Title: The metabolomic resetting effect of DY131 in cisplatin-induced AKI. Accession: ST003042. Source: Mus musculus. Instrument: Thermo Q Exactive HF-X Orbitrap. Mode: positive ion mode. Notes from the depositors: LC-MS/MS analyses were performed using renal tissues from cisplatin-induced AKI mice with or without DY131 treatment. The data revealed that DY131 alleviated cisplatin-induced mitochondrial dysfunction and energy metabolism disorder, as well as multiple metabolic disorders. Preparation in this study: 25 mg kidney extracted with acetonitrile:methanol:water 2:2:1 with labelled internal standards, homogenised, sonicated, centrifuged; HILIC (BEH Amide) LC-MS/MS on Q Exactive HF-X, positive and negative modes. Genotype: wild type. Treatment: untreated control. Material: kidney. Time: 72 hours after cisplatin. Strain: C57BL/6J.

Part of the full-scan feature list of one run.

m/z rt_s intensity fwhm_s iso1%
165.1 552 1.9e5 50 -
153.1 552 8.0e4 42 -
179.6 552 2.2e4 8 -
217.1 552 2.2e4 85 -
166.1 553 4.1e4 81 -
308.2 553 3.1e4 81 -
199.1 554 1.4e5 6 -
325.2 554 2.7e4 12 -
210.2 554 2.3e4 19 -
81.0 554 1.0e4 11 -
199.6 554 2.4e4 5 -
158.6 554 1.5e4 4 -
215.1 554 8.8e3 24 -
76.1 554 8.5e3 14 -
203.1 555 1.1e4 7 -
152.1 556 9.6e4 97 -
225.2 556 8.6e4 10 -
92.1 556 1.5e4 11 -
244.1 556 1.2e4 8 -
240.1 556 7.8e3 6 -
177.1 557 2.0e4 5 -
298.2 557 2.0e4 10 -
279.1 557 1.5e4 13 -
151.6 558 3.0e5 8 -
185.6 558 2.1e4 5 -
433.3 558 9.5e3 16 -
201.1 558 8.0e3 7 -
310.2 559 7.3e4 8 -
209.2 559 7.1e4 5 -
74.1 559 5.2e4 19 -
380.9 559 1.0e4 11 -
292.2 560 1.4e4 7 -
457.2 560 6.6e3 8 -
237.2 561 7.4e4 59 -
210.2 561 2.0e4 13 -
244.2 561 1.7e4 16 -
276.0 561 9.4e3 14 -
236.1 562 7.2e4 51 -
282.2 562 1.3e4 5 -
324.2 562 9.3e3 14 -
74.1 563 6.1e4 29 -
213.6 563 1.6e4 5 -
279.1 563 1.5e4 5 -
423.0 563 6.9e3 10 -
239.1 564 6.6e4 77 -
337.1 564 5.6e4 107 -
195.1 564 2.7e4 12 -
325.2 564 2.4e4 6 -
225.2 565 9.1e4 9 -
200.1 565 4.9e4 69 -
177.1 565 2.5e4 10 -
402.1 565 9.7e3 14 -
349.1 565 9.1e3 11 -
501.2 565 6.2e3 6 -
322.2 566 2.0e4 71 -
269.1 567 1.8e4 50 -
292.2 567 1.8e4 14 -
310.2 568 6.9e4 6 -
195.1 568 2.1e4 5 -
179.1 570 1.8e4 9 -
310.2 571 7.6e4 5 23
297.1 571 7.5e3 25 -
325.2 572 2.6e4 7 -
195.1 572 2.2e4 12 -
476.3 572 1.7e4 6 -
537.2 572 6.8e3 6 -
72.1 573 2.0e4 40 -
346.1 573 1.9e4 33 -
178.1 573 1.7e4 14 -
82.1 573 1.5e4 50 -
234.7 573 1.3e4 9 -
206.7 574 8.9e4 11 -
209.2 574 8.7e4 17 -
237.2 575 7.8e4 10 -
216.1 575 1.1e4 58 -
433.3 575 7.4e3 7 -
412.2 576 1.2e4 9 -
201.1 577 9.4e3 19 -
282.2 577 8.7e3 15 -
179.1 578 1.6e4 10 -
338.1 578 9.6e3 50 -
375.1 579 1.7e4 40 -
420.3 579 1.3e4 65 -
215.1 579 9.3e3 14 -
310.2 579 7.8e4 11 -
292.2 579 1.4e4 8 -
76.1 579 9.1e3 33 -
225.2 580 8.8e4 26 -
209.2 580 8.0e4 4 -
159.1 580 5.2e4 76 -
160.1 580 1.7e4 35 -
175.1 582 1.1e5 20 -
282.2 582 8.5e3 6 -
218.1 582 7.2e3 11 -
177.1 583 3.0e4 19 -
221.1 583 2.1e4 59 -
264.2 583 1.2e4 24 -
457.1 583 8.4e3 18 -
381.2 583 6.3e3 8 -
233.2 583 5.8e3 8 -
252.7 584 1.6e4 5 -
292.2 585 1.2e4 8 -
433.3 585 9.1e3 22 -
304.1 585 6.6e3 8 -
252.2 586 5.1e4 28 -
202.1 586 2.6e4 32 -
195.1 586 2.6e4 7 -
261.1 586 1.5e4 43 -
297.2 586 1.0e4 25 -
432.2 586 9.2e3 59 -
220.1 587 9.5e3 40 -
153.1 588 8.0e4 9 -
238.2 588 3.6e4 83 -
430.2 588 2.6e4 49 -
178.1 588 1.6e4 7 -
287.1 588 7.8e3 9 -
277.1 588 7.5e3 19 -
263.0 588 6.3e3 13 -
255.2 589 5.9e3 5 -
256.3 590 3.7e4 8 -
329.2 590 1.4e4 36 -
74.1 591 5.5e4 12 -
217.1 591 1.9e4 8 -
244.2 591 1.6e4 29 -
264.2 591 8.8e3 14 -
203.1 591 8.0e3 15 -
257.1 592 2.6e4 73 -
298.0 592 9.1e3 13 -
298.9 592 6.4e3 11 -
325.2 593 3.0e4 16 -
278.1 593 2.1e4 67 -
310.2 594 8.3e4 28 -
328.2 594 7.1e4 78 -
223.0 594 3.9e4 16 -
326.2 594 3.7e4 85 -
198.0 594 3.7e4 70 -
351.2 594 2.8e4 41 -
344.2 594 2.5e4 63 -
191.0 594 2.2e4 25 -
280.2 594 2.1e4 79 -
290.1 594 8.3e3 7 -
288.3 595 3.0e5 73 -
209.2 595 1.2e5 15 -
281.0 595 5.4e4 29 21
242.2 595 3.0e4 36 -
294.2 595 1.8e4 36 -
292.2 595 1.8e4 15 -
253.2 595 1.6e4 78 -
229.1 595 1.3e4 50 -
276.2 595 8.8e3 26 -
210.2 596 3.1e4 5 -
151.1 596 2.6e4 15 -
250.2 596 1.4e4 25 -
260.2 596 1.1e4 39 -
428.0 596 8.0e3 12 -
178.1 597 1.8e4 32 -
230.2 597 1.1e4 28 -
75.1 597 7.9e3 43 -
194.2 598 2.1e5 64 -
237.2 598 1.2e5 21 -
212.2 598 8.4e4 57 -
225.2 598 8.0e4 9 -
289.3 598 5.2e4 49 -
238.2 598 4.5e4 11 -
199.2 598 3.8e4 43 -
167.1 598 3.0e4 133 -
179.1 598 2.5e4 16 -
235.9 598 2.4e4 18 -
103.1 598 1.8e4 32 -
307.2 598 1.3e4 20 -
270.2 598 1.2e4 9 -
279.2 598 1.1e4 20 -
241.2 598 9.8e3 25 -
248.1 598 9.7e3 14 -
105.1 599 1.8e4 65 -
345.0 599 6.9e3 7 -
181.0 600 2.3e5 4 -
210.2 600 2.7e4 14 -
220.9 600 2.3e4 55 -
284.2 600 1.2e4 8 -
80.0 601 3.9e4 67 -
233.2 601 1.0e4 7 -
235.2 601 9.1e3 18 -
262.2 601 8.7e3 9 -
219.2 601 8.3e3 16 -
83.1 602 3.4e5 108 -
252.2 602 5.0e4 44 -
297.2 602 8.3e3 12 -
457.2 602 7.9e3 26 -
151.1 603 2.6e4 33 -
233.9 603 2.4e4 21 -
225.2 604 7.1e4 6 -
191.2 604 4.9e4 19 -
187.1 604 3.5e4 5 -
663.4 604 1.3e4 7 -
181.0 605 1.6e5 12 -
359.1 605 6.3e4 77 17
200.1 605 3.1e4 5 -
134.1 605 2.3e4 47 -
330.1 605 1.1e4 24 -
256.3 606 2.8e5 9 19
199.2 606 3.3e4 6 -
325.2 606 2.1e4 23 -
315.1 606 1.3e4 53 -
292.2 606 1.3e4 40 -
334.1 606 8.8e3 57 -
240.1 606 8.3e3 52 -
304.2 606 5.5e3 9 -
120.1 607 1.8e5 54 -
386.1 607 3.1e4 55 -
611.2 607 6.5e3 24 -
177.1 608 6.1e4 33 -
235.2 608 8.2e3 29 -
501.2 608 5.8e3 8 -
140.1 609 4.5e4 97 -
433.3 609 7.5e3 9 -
288.1 610 3.1e4 47 -
121.1 610 1.7e4 97 -
307.1 610 5.4e3 17 -
103.1 611 1.5e4 6 -
196.2 611 1.1e4 63 -
329.2 611 9.9e3 11 -
199.2 612 3.2e4 6 -
201.1 612 6.1e3 10 -
97.1 614 1.4e5 42 -
327.2 614 4.8e3 11 -
173.1 615 2.0e4 47 -
282.2 615 7.9e3 14 -
304.1 615 6.1e3 18 -
199.2 616 3.3e4 14 -
200.1 616 2.4e4 7 -
648.5 616 1.7e4 42 -
186.1 616 9.7e3 19 -
181.0 617 1.1e5 14 -
203.0 617 3.8e3 7 -
192.1 618 5.0e3 9 -
237.2 619 5.6e4 75 -
211.2 620 1.2e4 6 -
229.1 620 6.0e3 17 -
287.1 621 5.2e3 9 -
392.2 621 4.2e3 9 -
248.1 622 5.5e3 8 -
256.3 623 8.1e4 4 -
211.2 623 1.5e4 10 -
323.2 623 8.8e3 38 -
329.2 623 8.3e3 9 -
304.1 623 4.9e3 13 -
303.0 623 4.3e3 8 -
103.1 624 1.1e4 7 -
402.1 624 9.1e3 35 -
234.2 624 6.9e3 11 -
304.2 624 6.4e3 10 -
159.1 625 2.4e4 10 -
197.2 625 1.3e4 8 -
183.1 625 7.5e3 18 -
246.1 626 4.7e3 13 -
173.1 627 1.8e4 4 -
178.1 627 1.3e4 16 -
184.1 627 1.1e4 11 -
282.2 627 6.5e3 10 -
433.3 627 6.0e3 14 -
381.2 627 4.2e3 7 -
256.3 628 9.5e4 14 -
225.2 628 3.9e4 6 -
806.6 628 3.7e4 5 -
247.1 628 2.3e4 12 -
223.1 628 7.3e3 8 -
201.1 628 4.2e3 12 -
187.1 629 4.2e4 34 -
346.9 629 8.7e3 42 -
153.1 630 5.4e4 12 -
244.9 630 6.7e3 12 -
758.2 630 5.1e3 7 -
203.0 630 4.5e3 10 -
303.1 630 4.3e3 11 -
173.1 631 1.9e4 5 -
338.1 631 6.5e3 23 -
212.2 633 5.0e4 9 -
225.2 633 3.0e4 17 -
91.1 633 1.5e4 27 -
72.1 633 6.8e3 25 -
186.1 634 8.5e3 14 -
362.9 634 5.1e3 16 -
296.2 634 4.5e3 8 -
806.6 635 1.9e5 8 51
496.3 635 7.1e4 9 26
524.4 635 5.3e4 8 -
182.1 635 2.5e4 7 -
75.0 635 4.4e3 8 -
170.1 636 3.9e4 5 -
247.1 636 2.5e4 11 -
430.2 636 5.9e3 18 -
907.8 636 5.9e3 18 -
223.1 636 5.5e3 15 -
329.2 636 4.5e3 6 -
792.6 637 1.2e5 5 49
782.6 637 8.0e4 12 46
758.6 637 5.6e4 10 -
647.5 637 3.5e4 35 -
760.6 637 2.6e4 12 -
900.8 637 9.7e3 16 -
198.1 637 8.2e3 15 -
182.1 638 1.9e4 6 -
105.1 638 1.2e4 17 -
348.1 638 5.3e3 6 -
212.2 639 6.0e4 6 -
611.2 639 9.3e3 25 -
145.1 639 6.8e3 21 -
174.1 640 1.7e4 18 -
282.2 640 6.2e3 10 -
304.1 640 4.3e3 7 -
806.6 642 1.6e5 7 -
792.6 642 1.0e5 7 -
140.1 642 8.8e4 31 -
199.2 642 3.2e4 7 -
179.1 642 1.0e4 10 -
923.7 642 8.0e3 14 -
901.8 642 6.9e3 14 -
269.1 642 5.7e3 13 -
137.0 643 5.6e4 11 -
256.3 643 5.6e4 5 -
247.1 643 2.8e4 11 24
142.1 643 2.4e4 12 -
166.1 643 1.7e4 7 -
265.1 644 2.3e4 11 -
685.2 644 6.6e3 44 -
902.8 645 2.5e4 26 65
224.2 645 9.4e3 8 -
876.8 645 9.3e3 10 -
362.9 645 5.9e3 9 -
924.7 645 4.9e3 11 -
257.3 646 1.2e4 19 -
186.1 646 9.4e3 16 -
612.2 646 5.0e3 25 -
303.1 646 3.7e3 4 -
365.0 647 4.5e3 10 -
272.1 647 4.1e3 9 -
236.1 648 3.0e4 7 -
182.1 648 1.7e4 10 -
904.8 648 8.9e3 27 -
877.8 648 4.6e3 17 -
221.1 648 4.3e3 8 -
153.1 650 5.7e4 15 -
235.2 650 5.8e3 8 -
218.1 650 4.2e3 14 -
219.0 650 3.5e3 9 -
113.1 651 4.1e4 5 -
298.3 651 7.0e3 14 -
230.1 651 6.7e3 4 -
296.2 651 4.7e3 14 -
212.2 655 9.6e4 16 -
224.2 655 1.6e4 8 -
194.2 656 1.0e5 5 -
251.0 656 1.5e4 38 -
244.9 656 6.3e3 23 -
236.1 657 2.8e4 13 -
265.1 657 1.9e4 9 -
81.0 657 9.7e3 45 -
291.1 657 7.5e3 23 -
233.0 657 3.8e3 6 -
166.1 658 2.3e4 15 -
95.1 659 5.1e4 12 -
82.1 659 9.0e3 15 -
282.2 659 6.2e3 16 -
330.1 659 5.0e3 8 -
224.2 660 1.8e4 6 -
160.9 660 1.8e4 13 -
223.0 660 6.2e3 24 -
104.1 661 3.2e5 48 5
212.2 661 1.1e5 7 -
432.2 661 9.2e3 16 -
196.1 661 8.5e3 36 -
192.1 661 7.1e3 33 -
108.0 662 4.9e4 221 -
85.1 662 2.1e4 25 -
265.1 662 1.5e4 12 -
161.1 662 1.4e4 41 -
225.2 663 2.0e4 31 -
246.1 663 7.1e3 27 -
208.2 664 2.0e5 6 -
167.1 664 6.8e4 11 -
258.1 664 5.7e4 23 -
496.3 664 1.4e4 37 -
186.1 664 9.9e3 13 -
538.2 664 9.0e3 24 -
224.2 665 2.2e4 8 -
240.0 665 9.4e3 4 -
220.2 665 7.7e3 30 -
241.1 665 7.7e3 36 -
346.1 666 2.8e4 11 -
223.1 666 7.8e3 19 -
142.1 667 8.5e4 21 -
177.1 667 1.8e4 19 -
241.1 667 1.2e4 15 -
182.1 668 3.5e4 22 -
91.1 668 1.7e4 23 -
231.0 668 1.3e4 27 -
216.1 668 8.5e3 11 -
284.1 668 7.4e3 14 -
176.1 668 7.0e3 70 -
